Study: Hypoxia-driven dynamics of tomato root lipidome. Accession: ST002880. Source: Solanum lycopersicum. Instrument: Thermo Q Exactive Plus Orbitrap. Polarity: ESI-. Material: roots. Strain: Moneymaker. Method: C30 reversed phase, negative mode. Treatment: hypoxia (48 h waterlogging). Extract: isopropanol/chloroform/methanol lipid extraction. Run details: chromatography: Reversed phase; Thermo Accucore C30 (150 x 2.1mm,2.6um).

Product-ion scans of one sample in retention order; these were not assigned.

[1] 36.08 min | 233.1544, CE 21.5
Ion m/z | RA
112.9839 | 6
137.0022 | 2
138.9987 | 25
151.8804 | 2
157.8842 | 10
158.8835 | 4
158.8928 | 7
159.8926 | 9
188.9418 | 5
200.9393 | 30
201.9402 | 34
233.1543 | 100

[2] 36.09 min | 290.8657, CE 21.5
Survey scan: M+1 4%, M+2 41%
Ion m/z | RA
70.8805 | 3
70.8846 | 3
164.8880 | 9
258.8757 | 100
290.8654 | 3

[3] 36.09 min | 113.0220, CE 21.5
Ion m/z | RA
68.9942 | 100

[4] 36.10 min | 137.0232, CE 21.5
Ion m/z | RA
59.9026 | 15
68.9148 | 16
93.0331 | 100
93.0444 | 61
137.0233 | 91

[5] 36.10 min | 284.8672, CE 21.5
Ion m/z | RA
112.9842 | 13
158.8895 | 10
252.8771 | 100

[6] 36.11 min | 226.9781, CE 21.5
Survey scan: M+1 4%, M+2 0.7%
Ion m/z | RA
68.9942 | 7
112.9842 | 100

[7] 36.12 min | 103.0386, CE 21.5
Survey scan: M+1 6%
Ion m/z | RA
57.0331 | 100
59.0487 | 20
64.9827 | 6
103.0389 | 15

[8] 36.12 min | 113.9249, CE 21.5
Ion m/z | RA
57.0331 | 4
59.0486 | 7
68.9942 | 100
69.9976 | 96
113.9248 | 20

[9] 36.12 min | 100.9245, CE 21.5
Ion m/z | RA
57.0330 | 4
88.9563 | 4
100.9245 | 100

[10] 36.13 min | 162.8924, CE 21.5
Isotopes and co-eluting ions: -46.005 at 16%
Ion m/z | RA
62.9248 | 2
69.0030 | 2
71.0747 | 8
71.0788 | 4
75.9093 | 3
96.8850 | 2
96.9100 | 2
101.9227 | 4
118.9913 | 6
162.8925 | 100

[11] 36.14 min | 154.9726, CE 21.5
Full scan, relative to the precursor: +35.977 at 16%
Ion m/z | RA
58.9899 | 11
60.9856 | 26
68.9942 | 16
112.9842 | 100

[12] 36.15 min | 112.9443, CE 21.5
Ion m/z | RA
68.9942 | 100

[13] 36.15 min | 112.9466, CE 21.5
Ion m/z | RA
68.9942 | 100

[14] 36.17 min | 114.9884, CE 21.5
Ion m/z | RA
68.9942 | 100
97.9297 | 15
99.9243 | 51
114.9886 | 13

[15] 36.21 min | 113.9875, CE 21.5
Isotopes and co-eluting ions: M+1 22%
Ion m/z | RA
59.0487 | 7
68.9942 | 100
69.9976 | 90
113.9876 | 20

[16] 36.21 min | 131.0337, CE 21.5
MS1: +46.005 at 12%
Ion m/z | RA
61.9221 | 17
85.0645 | 38
87.0436 | 100
99.9244 | 28
112.9872 | 20
113.9250 | 61

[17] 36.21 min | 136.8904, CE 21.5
Ion m/z | RA
93.0331 | 12
93.0443 | 13
101.0658 | 3
103.9065 | 3
117.0441 | 3
136.8905 | 100

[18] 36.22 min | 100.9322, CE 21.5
Ion m/z | RA
99.9244 | 29
100.9246 | 44
100.9322 | 100
100.9447 | 92

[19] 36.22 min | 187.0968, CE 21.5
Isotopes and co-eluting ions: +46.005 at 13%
Ion m/z | RA
99.9245 | 5
125.0958 | 40
142.8969 | 17
143.8979 | 25
158.8920 | 23
159.8928 | 39
187.0968 | 100

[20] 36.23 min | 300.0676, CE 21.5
Ion m/z | RA
112.9842 | 100
150.1963 | 7
187.9416 | 17
211.9391 | 12
224.8793 | 7
231.9316 | 18
243.9290 | 12
255.9286 | 22

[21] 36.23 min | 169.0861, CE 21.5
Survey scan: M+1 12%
Ion m/z | RA
70.9894 | 35
71.0488 | 7
97.0651 | 8
125.0959 | 100
169.0858 | 29

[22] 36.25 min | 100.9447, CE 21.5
Ion m/z | RA
99.9243 | 30
100.9245 | 45
100.9321 | 100
100.9446 | 94

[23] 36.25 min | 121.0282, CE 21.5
Ion m/z | RA
61.9866 | 4
67.0815 | 3
112.9068 | 4
121.0282 | 100

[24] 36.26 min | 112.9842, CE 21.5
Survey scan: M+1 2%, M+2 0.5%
Ion m/z | RA
68.9942 | 100
112.9842 | 10

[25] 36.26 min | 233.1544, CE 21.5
Ion m/z | RA
63.0927 | 2
112.9841 | 7
113.0618 | 2
126.0409 | 2
130.0840 | 2
137.0022 | 2
138.9987 | 21
157.8842 | 10
158.8921 | 8
159.8923 | 8
188.9417 | 6
200.9392 | 33
201.9400 | 31
233.1543 | 100

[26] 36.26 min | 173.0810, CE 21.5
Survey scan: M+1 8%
Ion m/z | RA
59.0123 | 8
76.9576 | 7
78.9530 | 13
84.0875 | 6
111.0802 | 60
112.9840 | 14
173.0811 | 100

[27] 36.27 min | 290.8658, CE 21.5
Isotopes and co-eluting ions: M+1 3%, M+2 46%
Ion m/z | RA
164.8880 | 10
258.8757 | 100
290.8658 | 4

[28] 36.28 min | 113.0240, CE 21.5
Ion m/z | RA
68.9942 | 100

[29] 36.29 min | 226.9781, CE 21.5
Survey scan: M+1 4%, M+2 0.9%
Ion m/z | RA
68.9942 | 7
112.9842 | 100

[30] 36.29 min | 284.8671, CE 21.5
Ion m/z | RA
71.0383 | 7
71.0426 | 4
112.9843 | 20
158.8900 | 9
252.8768 | 100
284.8683 | 3

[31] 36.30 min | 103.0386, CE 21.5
Ion m/z | RA
53.5308 | 6
56.6796 | 9
57.0331 | 100
59.0485 | 30
63.3814 | 7
69.6463 | 98
70.3397 | 6
82.2144 | 6
103.0384 | 17

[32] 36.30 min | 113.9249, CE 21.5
Ion m/z | RA
57.0331 | 3
59.0486 | 5
68.9943 | 100
69.9976 | 89
113.9248 | 16

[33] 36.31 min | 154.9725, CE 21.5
Ion m/z | RA
58.9899 | 12
60.9856 | 23
68.9942 | 18
70.9417 | 5
112.9842 | 100
154.9725 | 3

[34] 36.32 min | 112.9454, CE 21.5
Ion m/z | RA
68.9942 | 100

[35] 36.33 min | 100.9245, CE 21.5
Ion m/z | RA
57.0809 | 3
100.9245 | 100

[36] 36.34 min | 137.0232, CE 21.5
Ion m/z | RA
93.0331 | 100
93.0445 | 92
137.0232 | 96

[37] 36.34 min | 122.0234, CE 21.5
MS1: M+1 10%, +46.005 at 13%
Ion m/z | RA
51.8738 | 12
58.5046 | 9
63.5249 | 13
71.1446 | 11
71.1499 | 29
71.1535 | 24
77.6477 | 10
94.0283 | 24
122.0235 | 100

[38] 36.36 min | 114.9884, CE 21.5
Ion m/z | RA
68.9943 | 100
97.9300 | 16
99.9242 | 47
114.9886 | 8

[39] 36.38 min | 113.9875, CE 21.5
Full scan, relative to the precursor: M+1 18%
Ion m/z | RA
59.0487 | 6
68.9942 | 100
69.9976 | 92
97.9302 | 3
113.9876 | 19

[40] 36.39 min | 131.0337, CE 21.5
Ion m/z | RA
55.9007 | 19
71.0047 | 100
87.0438 | 73
99.9247 | 34
113.9249 | 52
123.9941 | 18
131.0336 | 60

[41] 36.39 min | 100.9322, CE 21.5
Ion m/z | RA
68.9289 | 2
100.9321 | 100

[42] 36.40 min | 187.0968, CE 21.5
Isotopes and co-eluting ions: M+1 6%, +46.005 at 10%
Ion m/z | RA
99.9242 | 6
115.9191 | 3
125.0958 | 46
142.8969 | 21
143.8976 | 20
158.8921 | 24
159.8928 | 31
173.1918 | 3
187.0968 | 100

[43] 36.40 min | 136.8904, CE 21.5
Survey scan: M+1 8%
Ion m/z | RA
50.0446 | 3
76.8840 | 3
93.0331 | 18
93.0442 | 12
110.9116 | 3
118.8978 | 3
136.8905 | 100

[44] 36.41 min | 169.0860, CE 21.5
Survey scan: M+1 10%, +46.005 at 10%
Ion m/z | RA
65.8821 | 8
101.1176 | 7
125.0957 | 100
134.8645 | 10
169.0864 | 40

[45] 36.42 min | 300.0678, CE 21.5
Ion m/z | RA
68.9942 | 10
70.9719 | 30
89.9383 | 7
107.0084 | 6
112.9842 | 100
187.9412 | 22
211.9387 | 11
231.9303 | 19
255.9288 | 25

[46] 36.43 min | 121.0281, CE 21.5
Ion m/z | RA
61.4896 | 4
69.4042 | 3
71.1427 | 16
95.6792 | 4
121.0282 | 100

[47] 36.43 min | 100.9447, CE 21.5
Ion m/z | RA
99.9243 | 31
100.9245 | 49
100.9321 | 99
100.9446 | 100

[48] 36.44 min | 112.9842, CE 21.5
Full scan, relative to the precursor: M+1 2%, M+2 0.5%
Ion m/z | RA
68.9942 | 100
112.9842 | 9

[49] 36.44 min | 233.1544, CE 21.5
Ion m/z | RA
74.0403 | 2
82.0215 | 2
82.9414 | 2
85.0313 | 2
112.9841 | 6
138.9988 | 22
147.9796 | 2
157.8840 | 7
158.8832 | 5
158.8930 | 5
159.8930 | 8
165.0185 | 3
188.9416 | 8
200.9394 | 30
201.9402 | 31
233.1543 | 100

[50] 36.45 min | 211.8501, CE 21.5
Ion m/z | RA
118.9230 | 17
179.8583 | 100
180.8581 | 44
211.8488 | 10

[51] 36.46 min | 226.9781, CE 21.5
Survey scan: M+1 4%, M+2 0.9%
Ion m/z | RA
68.9942 | 7
112.9842 | 100
